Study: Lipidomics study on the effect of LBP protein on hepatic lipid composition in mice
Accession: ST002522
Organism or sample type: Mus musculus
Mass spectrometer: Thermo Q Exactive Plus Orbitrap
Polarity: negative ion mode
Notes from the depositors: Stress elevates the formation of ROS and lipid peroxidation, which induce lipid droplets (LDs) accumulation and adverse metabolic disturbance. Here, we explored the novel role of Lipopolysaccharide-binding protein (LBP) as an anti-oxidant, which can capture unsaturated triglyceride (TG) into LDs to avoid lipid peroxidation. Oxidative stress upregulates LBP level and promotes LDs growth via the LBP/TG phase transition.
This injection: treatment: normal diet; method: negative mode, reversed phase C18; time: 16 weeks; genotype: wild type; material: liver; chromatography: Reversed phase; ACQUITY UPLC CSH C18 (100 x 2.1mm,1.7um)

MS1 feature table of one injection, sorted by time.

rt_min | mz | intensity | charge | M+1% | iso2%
0.03 | 406.878 | 3.6e4 | - | - | -
0.03 | 264.765 | 6.7e4 | - | - | -
0.03 | 660.759 | 4.2e4 | - | - | -
0.03 | 368.906 | 3.2e4 | - | - | -
0.04 | 336.856 | 1.5e5 | - | - | -
0.04 | 472.830 | 1.4e5 | - | - | -
0.04 | 262.767 | 1.2e5 | - | - | -
0.04 | 260.770 | 7.8e4 | - | - | -
0.04 | 307.854 | 7.5e4 | - | - | -
0.04 | 349.864 | 7.2e4 | - | - | -
0.04 | 272.834 | 5.9e4 | - | - | -
0.04 | 352.705 | 5.9e4 | - | - | -
0.04 | 534.801 | 4.8e4 | - | - | -
0.04 | 602.789 | 4.7e4 | - | - | -
0.04 | 362.734 | 4.7e4 | - | - | -
0.04 | 233.929 | 3.4e4 | - | - | -
0.04 | 215.836 | 4.4e4 | - | - | -
0.08 | 240.926 | 3.2e4 | - | - | -
0.11 | 656.821 | 4.3e4 | - | - | -
0.11 | 848.745 | 3.6e4 | - | - | -
0.17 | 500.842 | 3.3e4 | - | - | -
0.22 | 602.790 | 3.6e4 | - | - | -
0.22 | 303.143 | 3.2e4 | - | - | -
0.24 | 301.542 | 5.6e4 | - | - | -
0.26 | 336.856 | 2.3e5 | - | - | -
0.26 | 260.770 | 1.3e5 | - | - | -
0.26 | 307.854 | 9.7e4 | - | - | -
0.26 | 264.765 | 8.4e4 | - | - | -
0.26 | 375.841 | 5.1e4 | - | - | -
0.26 | 474.832 | 4.5e4 | - | - | -
0.26 | 404.843 | 4.0e4 | - | - | -
0.26 | 573.786 | 3.7e4 | - | - | -
0.26 | 207.929 | 3.6e4 | - | - | -
0.31 | 536.819 | 4.3e4 | - | - | -
0.35 | 718.788 | 4.4e4 | - | - | -
0.38 | 295.189 | 3.5e4 | - | - | -
0.42 | 215.024 | 4.4e4 | - | - | -
0.44 | 308.933 | 3.6e4 | - | - | -
0.47 | 491.615 | 4.2e4 | - | - | -
0.47 | 262.136 | 4.1e4 | - | - | -
